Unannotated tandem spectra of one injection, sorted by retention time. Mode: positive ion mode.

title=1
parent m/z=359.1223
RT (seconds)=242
m/z,rel. int.
106.0649,999
114.0373,643
132.0826,164
160.0419,850
174.0568,612
175.0875,335
201.0646,298
213.0612,159
324.1404,212
333.0921,200
//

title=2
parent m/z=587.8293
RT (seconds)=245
m/z,rel. int.
147.1120,112
166.0491,216
177.0482,102
187.1435,999
213.1218,110
215.1374,178
263.1375,137
295.1613,185
585.2901,315
586.2909,114
//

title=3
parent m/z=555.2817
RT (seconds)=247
m/z,rel. int.
136.0394,999
137.0432,223
146.0601,164
147.0330,165
207.0627,179
233.1506,140
265.1552,226
267.1749,146
511.2556,142
555.2749,138
//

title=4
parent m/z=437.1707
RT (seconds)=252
m/z,rel. int.
147.0438,601
204.1030,102
213.1220,148
348.0891,108
349.0605,103
349.0836,123
350.0988,108
378.0980,999
379.0989,339
420.1417,212
//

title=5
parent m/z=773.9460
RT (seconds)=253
m/z,rel. int.
126.0215,58
355.2612,37
462.2678,227
463.2689,59
480.2772,999
481.2827,296
482.2824,83
498.2882,269
499.2918,74
516.2963,52
//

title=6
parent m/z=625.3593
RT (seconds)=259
m/z,rel. int.
393.9732,30
413.9736,28
415.9718,30
455.9903,29
477.9874,51
540.0042,160
541.0113,45
558.0137,41
622.0284,999
623.0308,388
//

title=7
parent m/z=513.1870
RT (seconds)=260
m/z,rel. int.
126.0211,212
145.0287,294
177.0544,999
178.0576,84
199.1475,72
208.0620,77
227.1425,114
319.2422,134
337.2533,205
462.2677,228
//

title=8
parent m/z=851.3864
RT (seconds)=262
m/z,rel. int.
177.0551,986
178.0567,332
235.1434,389
248.1310,98
265.1548,999
266.1604,211
291.1370,255
411.1917,454
441.2003,444
443.2071,121
//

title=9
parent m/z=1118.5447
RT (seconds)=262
m/z,rel. int.
177.0569,123
192.0721,47
207.0704,66
265.1562,96
300.0819,34
441.2021,999
442.2083,320
462.2692,47
498.2975,32
499.2798,36
//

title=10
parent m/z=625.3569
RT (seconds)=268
m/z,rel. int.
393.9749,30
455.9851,40
475.9920,43
477.9865,80
540.0085,137
541.0110,29
558.0211,37
559.0137,20
622.0278,999
623.0331,345
//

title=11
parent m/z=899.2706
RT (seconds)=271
m/z,rel. int.
146.0627,187
174.0561,252
177.0520,272
192.0654,419
207.0647,999
208.0699,143
300.0861,135
318.1011,137
334.1052,100
336.1103,135
//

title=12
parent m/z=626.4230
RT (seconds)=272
m/z,rel. int.
216.1357,226
227.1746,169
228.1772,110
298.2146,231
495.3310,110
540.0001,114
541.0101,150
623.0320,999
624.0307,357
626.4243,363
//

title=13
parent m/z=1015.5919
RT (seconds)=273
m/z,rel. int.
207.0664,241
462.2671,999
463.2763,361
464.2681,154
480.2740,766
481.2770,396
498.2895,761
499.2936,294
516.2970,859
517.3024,193
//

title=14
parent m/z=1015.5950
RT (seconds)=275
m/z,rel. int.
207.0656,358
334.0877,175
352.1042,140
462.2684,999
463.2707,430
480.2779,604
498.2905,620
499.3045,135
516.2857,191
539.2755,129
//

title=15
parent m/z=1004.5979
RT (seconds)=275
m/z,rel. int.
116.0690,120
162.0528,122
207.0646,249
229.1531,423
374.2427,536
375.2491,265
462.2672,302
480.2807,159
489.3070,999
490.3053,138
//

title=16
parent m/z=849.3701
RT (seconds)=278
m/z,rel. int.
147.0443,310
177.0558,999
323.0909,307
411.1833,253
413.2755,130
439.1893,882
440.1944,162
585.2185,365
586.2268,139
615.2361,347
//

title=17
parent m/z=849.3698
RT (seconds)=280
m/z,rel. int.
147.0436,340
169.0957,157
177.0552,999
207.0637,273
326.2314,191
411.1975,289
413.2785,894
439.1867,697
440.1932,175
585.2151,200
//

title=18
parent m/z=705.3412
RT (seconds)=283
m/z,rel. int.
126.0208,76
162.0535,397
190.0499,441
208.0614,999
209.0643,171
263.1373,99
337.2521,92
351.0854,88
462.2739,124
480.2744,201
//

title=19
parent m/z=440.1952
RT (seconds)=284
m/z,rel. int.
117.0321,86
130.0478,110
145.0276,96
156.0764,61
177.0545,999
178.0598,100
191.1020,58
265.1563,149
277.2187,50
295.2242,53
//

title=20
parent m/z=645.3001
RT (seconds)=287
m/z,rel. int.
167.0697,204
177.0539,999
181.0500,166
191.0667,158
234.1117,167
322.2149,219
468.2498,151
469.1901,168
498.2655,293
499.2715,156
//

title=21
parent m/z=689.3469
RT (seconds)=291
m/z,rel. int.
104.1052,163
126.0224,255
146.0596,553
174.0531,338
184.0724,341
192.0654,999
193.0693,177
337.2500,171
355.2619,191
462.2639,218
//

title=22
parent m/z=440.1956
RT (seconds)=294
m/z,rel. int.
135.1170,38
145.0272,167
146.0340,71
177.0548,999
178.0570,81
205.1214,47
265.1552,98
265.1790,67
325.1072,38
351.0912,101
//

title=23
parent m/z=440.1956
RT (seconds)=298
m/z,rel. int.
117.0336,57
145.0284,181
177.0546,999
178.0564,85
265.1534,51
291.1328,52
307.0943,49
325.1089,126
326.1057,49
351.0847,53
//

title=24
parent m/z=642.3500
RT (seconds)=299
m/z,rel. int.
141.0209,71
144.1073,55
215.1543,59
305.2079,300
306.2182,73
407.2375,161
408.2468,69
466.3159,999
467.3161,315
642.3429,224
//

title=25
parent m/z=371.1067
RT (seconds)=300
m/z,rel. int.
139.0423,57
157.1013,49
175.0419,41
182.0623,111
184.0751,42
194.0610,54
215.9112,45
228.0471,999
229.0497,172
230.0389,49
//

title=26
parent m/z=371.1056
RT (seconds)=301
m/z,rel. int.
105.0668,47
167.0687,65
182.0575,100
194.0527,62
200.0543,32
228.0480,999
229.0528,104
229.9896,32
230.0431,56
256.0433,50
//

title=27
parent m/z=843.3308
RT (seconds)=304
m/z,rel. int.
177.0530,999
178.0592,136
179.0617,115
208.0659,96
265.1497,166
291.1235,113
335.0861,182
353.0998,161
367.1203,153
368.1132,80
//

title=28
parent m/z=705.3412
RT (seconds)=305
m/z,rel. int.
148.0051,118
162.0553,263
208.0597,480
319.2358,200
337.2515,395
338.2546,140
462.2658,999
463.2742,388
464.2766,118
530.2618,179
//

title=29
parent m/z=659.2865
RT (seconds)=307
m/z,rel. int.
145.0273,94
165.0908,439
177.0541,999
178.0599,172
179.1060,69
207.0655,94
265.1571,132
345.2696,70
399.1429,76
483.3085,211
//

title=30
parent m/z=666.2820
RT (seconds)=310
m/z,rel. int.
145.0297,76
177.0554,999
178.0612,107
190.0435,72
199.1499,72
231.1512,77
247.1098,75
291.1320,574
329.1764,82
401.2601,110
//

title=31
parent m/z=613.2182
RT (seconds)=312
m/z,rel. int.
117.0355,42
145.0308,190
167.0686,53
177.0546,999
178.0604,167
179.0576,50
421.1441,73
437.1687,217
438.1737,51
610.4099,44
//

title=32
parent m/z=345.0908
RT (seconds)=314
m/z,rel. int.
115.0514,59
129.0704,91
166.0612,58
167.0654,80
182.0581,174
194.0626,179
225.1234,69
228.0456,999
229.0488,267
230.0428,87
//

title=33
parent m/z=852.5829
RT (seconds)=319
m/z,rel. int.
229.1534,31
344.2572,41
359.2344,41
361.2848,547
362.2893,132
363.2905,35
365.3190,70
379.2942,999
380.2992,233
381.3004,38
//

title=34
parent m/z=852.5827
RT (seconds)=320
m/z,rel. int.
246.1486,28
344.2613,26
345.2613,21
359.2358,36
361.2152,26
361.2851,412
362.2869,123
365.3179,69
379.2949,999
380.2976,222
//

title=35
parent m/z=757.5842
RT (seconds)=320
m/z,rel. int.
130.0684,128
165.0889,87
175.1156,100
256.1159,99
344.2485,104
361.2843,999
362.2858,222
379.2928,904
380.3035,389
583.2563,98
//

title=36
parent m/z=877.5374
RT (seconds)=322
m/z,rel. int.
177.0577,40
273.1842,22
344.2527,27
361.2849,330
362.2867,129
365.3147,41
379.2953,999
380.2970,164
381.2952,47
383.3319,31
//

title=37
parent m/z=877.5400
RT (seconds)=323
m/z,rel. int.
177.0520,149
361.2240,74
361.2873,387
362.2718,61
365.3220,53
379.2135,68
379.2958,999
380.2976,265
682.2404,61
801.4402,53
//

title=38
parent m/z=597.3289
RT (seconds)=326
m/z,rel. int.
210.0913,268
211.1019,98
228.1031,106
238.0847,999
239.0878,157
253.1890,64
256.0964,223
323.1760,269
324.1772,109
351.1595,71
//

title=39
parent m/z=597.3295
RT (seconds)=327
m/z,rel. int.
177.0545,120
197.0813,499
210.0931,586
232.1701,244
238.0883,999
239.0854,265
256.0980,259
323.1758,380
324.1735,167
351.1758,116
//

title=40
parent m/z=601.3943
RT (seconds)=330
m/z,rel. int.
146.0586,151
151.0736,65
167.0972,83
191.1041,114
199.1840,79
232.1695,999
233.1770,153
345.2486,164
346.2635,144
373.2526,112
//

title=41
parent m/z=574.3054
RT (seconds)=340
m/z,rel. int.
85.0218,58
123.0451,331
203.1022,58
305.2438,98
333.2405,707
334.2405,143
351.2492,60
435.2771,222
494.3460,999
495.3527,305
//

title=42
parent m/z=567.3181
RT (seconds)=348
m/z,rel. int.
116.0698,123
151.0747,209
198.0910,999
199.0951,63
226.0858,893
227.0928,208
229.1564,60
283.1740,121
311.1727,73
339.1732,132
//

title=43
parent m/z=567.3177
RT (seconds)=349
m/z,rel. int.
95.0864,46
151.0728,49
191.1082,54
198.0909,282
199.0969,58
204.1083,45
226.0865,999
227.0910,209
228.0939,39
339.1697,103
//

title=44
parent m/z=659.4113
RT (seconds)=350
m/z,rel. int.
181.1600,50
201.1634,46
205.1551,74
217.1969,48
230.1309,44
407.1898,55
411.3297,46
481.3298,91
483.3141,70
659.4137,999
//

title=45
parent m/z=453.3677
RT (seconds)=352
m/z,rel. int.
142.1038,72
163.1169,75
173.1293,104
180.1832,86
207.1802,81
210.1871,999
211.1892,215
227.2113,238
280.2597,124
406.2702,119
//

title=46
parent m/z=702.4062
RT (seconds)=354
m/z,rel. int.
105.0719,54
287.1708,63
297.1587,54
299.1402,46
333.1802,999
334.1868,189
402.2440,47
446.2620,77
474.2607,149
587.3398,69
//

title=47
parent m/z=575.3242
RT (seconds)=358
m/z,rel. int.
116.0725,122
124.1134,132
136.0766,118
172.1169,276
271.1794,999
272.1824,289
299.1756,370
319.1850,270
320.1900,149
399.2437,296
//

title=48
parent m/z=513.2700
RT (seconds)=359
m/z,rel. int.
123.0443,999
124.0462,92
147.0417,324
149.0644,84
161.0575,117
189.0567,145
277.2210,124
305.2111,858
306.2136,250
337.2422,95
//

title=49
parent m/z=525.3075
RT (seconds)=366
m/z,rel. int.
109.0984,60
123.1205,48
176.1091,88
184.0755,999
185.0827,128
269.1266,77
269.1614,206
270.1627,64
297.1617,82
338.2041,49
//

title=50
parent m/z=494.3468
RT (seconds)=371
m/z,rel. int.
85.0295,358
123.0449,849
137.0651,126
144.1004,220
184.0728,999
219.1444,206
305.2454,200
333.2429,808
435.2801,224
494.3492,662
//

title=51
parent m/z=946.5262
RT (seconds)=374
m/z,rel. int.
229.1565,546
263.1368,775
412.2186,570
462.2363,843
541.3391,470
569.3351,765
577.3007,999
578.3038,502
716.4019,605
831.4669,513
//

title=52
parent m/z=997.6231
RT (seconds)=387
m/z,rel. int.
104.1093,107
283.1671,36
478.3282,61
482.3072,58
483.2544,34
520.2899,84
520.3377,999
521.3467,254
542.3209,220
543.3102,36
//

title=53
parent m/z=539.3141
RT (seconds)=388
m/z,rel. int.
86.0970,28
104.1071,539
105.1083,24
146.9805,63
337.2790,40
483.2479,999
484.2543,64
//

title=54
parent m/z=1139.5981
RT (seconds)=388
m/z,rel. int.
104.1069,76
184.0719,64
483.2454,37
520.3378,999
521.3360,261
522.3441,84
542.3162,154
543.3138,31
1130.5496,23
1139.5957,31
//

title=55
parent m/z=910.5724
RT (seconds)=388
m/z,rel. int.
104.1081,217
483.2529,173
484.2521,71
485.2429,37
520.3372,124
521.3417,53
542.2390,44
542.3233,999
543.3216,253
544.3302,30
//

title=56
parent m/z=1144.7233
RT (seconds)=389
m/z,rel. int.
104.1048,49
184.0706,39
502.3287,22
520.3412,999
521.3442,311
522.3453,62
542.2590,27
542.3192,124
543.3231,37
//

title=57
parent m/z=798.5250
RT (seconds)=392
m/z,rel. int.
87.0456,52
133.0854,156
165.0901,91
177.0994,49
229.2171,71
281.9771,44
361.1108,48
484.0646,45
664.4391,69
798.5319,999
//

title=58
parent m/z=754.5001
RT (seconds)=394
m/z,rel. int.
161.0972,27
177.0568,37
279.2142,25
318.1307,20
351.2430,22
391.2386,22
562.2531,20
750.5490,25
751.4683,20
754.5019,999
//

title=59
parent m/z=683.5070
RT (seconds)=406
m/z,rel. int.
136.0620,9
187.1452,9
227.1451,11
279.2250,14
280.2371,10
313.2343,43
391.2595,13
438.2787,11
681.4076,9
683.5085,999
//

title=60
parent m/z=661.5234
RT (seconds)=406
m/z,rel. int.
95.0819,99
243.2112,146
261.2230,213
279.2323,999
280.2343,179
281.2297,66
297.2412,474
298.2445,65
329.2649,67
485.3647,80
//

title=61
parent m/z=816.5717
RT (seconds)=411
m/z,rel. int.
104.1074,320
184.0726,68
485.2631,427
486.2669,101
487.2684,24
544.3394,999
545.3409,357
546.3452,39
813.5552,24
//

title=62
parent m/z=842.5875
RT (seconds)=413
m/z,rel. int.
104.1066,295
485.2648,332
486.2601,64
487.2502,21
487.2764,20
522.3434,20
544.2153,28
544.3375,999
545.3403,343
546.3441,53
//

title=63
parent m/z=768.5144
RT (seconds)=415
m/z,rel. int.
169.1608,47
177.1640,51
179.1032,51
184.0732,50
185.1181,53
263.1366,64
310.1001,45
350.2366,51
479.3510,86
768.5183,999
//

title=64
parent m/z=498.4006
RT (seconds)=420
m/z,rel. int.
86.0924,99
89.0602,448
104.1081,243
133.0848,378
134.0890,103
151.0973,92
177.1145,217
178.1065,95
184.0737,999
195.1206,94
//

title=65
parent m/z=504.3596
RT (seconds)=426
m/z,rel. int.
95.0892,72
104.1073,218
120.0126,37
124.9989,181
181.0270,145
181.0889,34
184.0745,300
230.1023,39
240.1019,54
504.3573,999
//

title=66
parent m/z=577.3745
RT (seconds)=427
m/z,rel. int.
137.0600,999
161.0591,207
163.0750,97
177.0907,429
191.1057,179
203.0675,205
233.0856,133
277.0698,132
278.0747,68
466.3451,91
//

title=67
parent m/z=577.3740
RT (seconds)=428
m/z,rel. int.
137.0599,999
138.0637,148
161.0603,164
163.0742,92
177.0911,507
191.1060,236
203.0700,225
233.0824,123
277.0772,101
466.3469,115
//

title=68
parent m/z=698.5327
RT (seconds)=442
m/z,rel. int.
346.2731,999
347.2186,79
347.2752,262
348.2767,34
349.2340,21
375.2517,261
376.2535,46
//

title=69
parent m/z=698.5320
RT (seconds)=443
m/z,rel. int.
346.2715,999
347.2203,116
347.2733,208
375.2488,235
376.2564,51
//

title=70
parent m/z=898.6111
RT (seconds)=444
m/z,rel. int.
87.1001,41
104.1059,378
184.0701,44
366.1509,47
375.2558,50
439.3807,47
487.2839,114
546.2783,83
546.3555,999
547.3573,191
//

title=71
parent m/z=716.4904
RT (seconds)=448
m/z,rel. int.
175.1095,59
191.1491,55
305.7570,58
306.2782,999
307.2812,282
363.2609,66
375.2564,135
376.2506,73
405.2096,71
539.4121,63
//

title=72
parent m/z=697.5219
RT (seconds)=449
m/z,rel. int.
165.0905,41
177.0508,34
191.1125,33
279.2354,76
298.2479,33
306.2799,92
622.0428,48
660.3414,37
695.4553,40
697.5171,999
//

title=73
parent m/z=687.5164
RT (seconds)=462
m/z,rel. int.
111.1181,60
310.1601,50
331.2234,75
332.0949,85
333.2386,999
334.2415,318
335.1179,59
377.1648,66
377.2632,399
378.2751,122
//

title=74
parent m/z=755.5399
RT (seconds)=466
m/z,rel. int.
184.0715,78
272.1357,24
304.2918,23
363.1591,28
377.2644,155
401.2668,999
401.3433,23
402.2697,155
403.2540,33
403.2846,24
//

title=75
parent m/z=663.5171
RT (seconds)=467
m/z,rel. int.
147.0444,41
309.2420,306
310.2519,92
317.2180,43
325.0568,41
337.2658,46
339.2773,42
377.2646,999
378.2681,296
661.4576,44
//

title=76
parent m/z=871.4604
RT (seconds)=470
m/z,rel. int.
133.0816,40
159.9625,40
162.9062,146
244.1354,42
377.2657,999
378.2652,232
517.1838,53
517.2699,40
517.3047,56
749.5349,36
//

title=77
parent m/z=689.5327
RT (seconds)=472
m/z,rel. int.
331.2222,40
332.2222,35
335.2555,191
336.2596,25
377.2679,999
378.2703,142
379.2739,24
//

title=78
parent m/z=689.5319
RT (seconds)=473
m/z,rel. int.
184.0721,30
331.2292,64
335.2584,301
336.2549,49
377.2166,32
377.2674,999
378.2697,226
379.2686,48
//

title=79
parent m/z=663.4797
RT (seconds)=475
m/z,rel. int.
184.0710,55
210.1928,83
333.2507,51
337.2387,59
348.2891,234
349.2972,47
622.0395,54
661.4401,72
661.4890,55
663.4850,999
//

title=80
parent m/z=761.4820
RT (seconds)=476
m/z,rel. int.
184.0358,23
184.0736,163
185.0793,33
285.1135,27
403.2741,28
625.4540,24
664.4318,35
665.4335,27
666.4355,22
761.4808,999
//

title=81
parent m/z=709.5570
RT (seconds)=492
m/z,rel. int.
349.2046,22
350.2213,22
353.2651,999
354.2701,247
377.2661,42
379.2167,20
379.2816,893
380.2870,215
381.2887,42
//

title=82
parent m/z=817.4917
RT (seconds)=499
m/z,rel. int.
184.0727,999
185.0738,92
377.2665,98
379.2820,835
380.2871,171
389.1717,128
390.1785,134
415.1894,128
445.2032,110
465.3272,81
//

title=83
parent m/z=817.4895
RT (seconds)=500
m/z,rel. int.
87.0427,35
133.0816,44
184.0729,999
215.1407,35
255.1276,39
379.2797,327
380.2871,197
415.1961,45
445.2003,104
465.2960,37
//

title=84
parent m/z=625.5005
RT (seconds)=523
m/z,rel. int.
186.9295,40
279.2364,79
289.9393,42
415.9777,55
477.9838,121
478.9852,40
540.0076,149
558.0247,69
622.0309,999
623.0316,340
//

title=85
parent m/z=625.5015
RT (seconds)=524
m/z,rel. int.
261.2172,71
279.2348,68
455.9878,68
475.9980,67
540.0048,159
541.0056,77
621.9512,55
622.0288,999
623.0304,533
623.4119,62
//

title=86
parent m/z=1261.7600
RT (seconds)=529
m/z,rel. int.
144.0651,38
186.0763,115
204.0845,116
205.1112,27
366.1374,999
367.1381,184
381.3104,28
528.1937,58
572.2938,26
572.5217,40
//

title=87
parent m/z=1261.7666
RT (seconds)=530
m/z,rel. int.
115.0348,32
186.0716,38
204.0891,191
366.0717,33
366.1398,999
367.1478,189
368.1349,41
454.9953,34
572.5193,93
811.5467,30
//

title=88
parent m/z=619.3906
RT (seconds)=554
m/z,rel. int.
91.0570,187
125.0617,280
181.1209,323
310.9995,184
393.9730,406
415.9655,284
475.9986,230
477.9896,497
540.0039,999
558.0240,268
//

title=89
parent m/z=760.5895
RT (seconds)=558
m/z,rel. int.
133.0883,107
145.1198,55
184.0744,999
185.0750,284
191.1245,57
275.1874,60
303.2186,58
381.2501,58
465.2512,63
758.5264,59
//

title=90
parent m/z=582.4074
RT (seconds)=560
m/z,rel. int.
95.0881,45
121.0995,64
161.1313,59
217.1927,66
221.1558,55
227.1128,52
235.2068,48
286.1320,158
299.1391,999
300.1436,117
//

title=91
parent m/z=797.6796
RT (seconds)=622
m/z,rel. int.
117.0882,182
157.1254,93
175.1342,86
233.1717,154
326.3778,999
327.3755,246
328.3747,92
332.3282,132
505.3281,77
563.3821,91
//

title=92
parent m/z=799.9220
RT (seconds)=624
m/z,rel. int.
99.0803,62
117.0915,112
175.1360,142
233.1793,79
291.2188,71
326.3760,999
327.3765,342
328.3796,76
332.3269,92
505.3315,97
//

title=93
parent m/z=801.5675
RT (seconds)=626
m/z,rel. int.
117.0892,87
157.1243,188
175.1299,137
215.1575,82
233.1689,125
326.3768,999
327.3778,302
332.3280,105
447.2862,92
679.4557,61
//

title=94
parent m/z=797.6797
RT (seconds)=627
m/z,rel. int.
117.0902,131
175.1300,73
231.1559,88
326.3459,89
326.3810,999
327.3813,271
328.3824,66
333.3294,97
389.2496,90
679.4799,82
//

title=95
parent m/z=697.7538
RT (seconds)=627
m/z,rel. int.
175.0413,62
189.1667,56
191.0684,59
196.8578,59
199.1508,53
326.3780,999
327.3777,237
328.3719,65
332.3309,143
//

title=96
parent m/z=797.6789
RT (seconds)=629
m/z,rel. int.
115.0769,34
117.0922,125
157.1223,48
233.1730,34
326.3774,999
327.3780,172
332.3358,51
342.2189,36
631.4084,36
737.4683,35
//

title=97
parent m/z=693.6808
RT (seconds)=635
m/z,rel. int.
157.0770,43
175.0404,48
326.3787,999
327.3822,431
332.3337,230
333.3462,86
//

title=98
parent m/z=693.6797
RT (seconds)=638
m/z,rel. int.
115.1106,57
138.0694,41
221.0005,41
326.3775,999
327.3837,326
328.3890,168
332.3290,228
333.3376,103
389.2516,50
//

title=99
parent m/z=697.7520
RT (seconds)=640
m/z,rel. int.
119.0895,57
314.7817,43
326.3806,999
327.3798,296
332.3336,120
333.3357,77
//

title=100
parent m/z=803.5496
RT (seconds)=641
m/z,rel. int.
117.0918,104
157.1255,130
175.1481,56
326.3763,999
327.3786,197
328.3743,70
389.2417,73
505.3365,56
563.3807,51
801.5516,69
//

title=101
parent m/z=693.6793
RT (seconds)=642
m/z,rel. int.
282.9796,50
294.2237,47
326.3774,999
327.3822,412
328.3883,69
332.3338,242
333.3273,63
622.0472,53
//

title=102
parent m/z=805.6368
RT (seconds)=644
m/z,rel. int.
177.1165,60
291.2219,56
316.1956,56
326.3361,129
326.3802,999
327.3759,130
331.2187,86
351.2311,54
661.4509,58
802.5531,77
//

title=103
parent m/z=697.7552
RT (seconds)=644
m/z,rel. int.
142.9437,44
256.0580,37
274.8651,26
326.3373,101
326.3779,999
327.3822,246
328.3732,44
332.3296,58
333.3387,33
335.9316,27
//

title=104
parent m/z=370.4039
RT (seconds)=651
m/z,rel. int.
102.0924,74
184.2063,178
212.2349,603
213.2405,139
229.2327,65
230.2472,761
231.2523,183
312.3587,204
313.3562,102
370.4033,999
//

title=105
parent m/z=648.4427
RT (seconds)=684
m/z,rel. int.
157.1030,288
175.1328,267
186.1251,426
215.1436,264
233.1743,293
389.2554,428
447.2955,299
506.3355,209
563.3785,309
648.4489,999
//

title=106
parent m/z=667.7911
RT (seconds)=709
m/z,rel. int.
186.1227,99
215.1475,99
233.1762,74
389.2502,96
409.2723,91
438.2883,139
447.2911,122
505.3315,120
621.4225,82
667.7910,999
//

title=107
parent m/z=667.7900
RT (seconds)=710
m/z,rel. int.
157.1233,76
186.1252,225
215.1471,131
273.1871,94
380.2480,74
409.2647,75
438.2907,111
447.2939,150
563.3781,80
667.7905,999
//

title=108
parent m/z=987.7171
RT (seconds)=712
m/z,rel. int.
157.1182,48
175.1311,69
186.1277,69
233.1730,51
265.1847,49
293.7023,50
326.3771,999
327.3820,221
328.3883,60
447.2968,65
//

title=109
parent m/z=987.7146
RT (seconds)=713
m/z,rel. int.
117.0900,70
173.1140,59
233.1709,66
235.1609,89
244.1681,46
273.1855,40
326.3767,999
327.3875,168
563.3776,55
679.4698,42
//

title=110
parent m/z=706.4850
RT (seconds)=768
m/z,rel. int.
186.1288,337
215.1461,259
273.1882,338
389.2548,246
438.2968,252
447.3008,354
467.3049,246
505.3448,214
679.4615,291
706.4861,999
//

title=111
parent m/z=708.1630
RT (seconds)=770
m/z,rel. int.
157.1193,99
186.1253,154
244.1657,104
409.2645,96
409.7727,109
467.3170,99
505.3345,110
563.3846,138
706.1550,957
706.4860,999
//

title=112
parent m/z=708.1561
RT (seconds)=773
m/z,rel. int.
233.1746,113
244.1627,88
273.1864,129
389.2505,126
438.2892,106
447.2903,148
467.8203,87
679.4667,102
706.1549,854
706.4844,999
//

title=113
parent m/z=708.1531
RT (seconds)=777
m/z,rel. int.
186.1244,49
273.1862,35
302.2114,52
389.2603,39
409.2702,34
409.7750,41
438.2883,46
496.3280,35
706.1536,804
706.4864,999
//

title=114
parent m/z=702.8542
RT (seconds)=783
m/z,rel. int.
157.1235,758
175.1350,732
186.1255,978
215.1470,859
233.1736,858
409.2644,764
438.2876,635
447.2889,999
467.3067,648
505.3344,729
//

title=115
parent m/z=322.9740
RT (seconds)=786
m/z,rel. int.
184.2086,160
186.2224,999
187.2317,22
//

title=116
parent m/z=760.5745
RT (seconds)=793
m/z,rel. int.
174.9471,63
184.0702,999
185.0742,119
191.0665,46
200.9512,82
217.1866,54
313.1945,50
457.2001,65
457.2289,146
460.8382,52
//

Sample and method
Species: Mus musculus
MS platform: maXis
Preparation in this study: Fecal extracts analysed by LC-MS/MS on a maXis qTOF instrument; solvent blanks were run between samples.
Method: maXis qTOF, LC-MS/MS
Treatment: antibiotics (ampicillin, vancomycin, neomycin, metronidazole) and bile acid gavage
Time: 24 hours
Material: feces
Data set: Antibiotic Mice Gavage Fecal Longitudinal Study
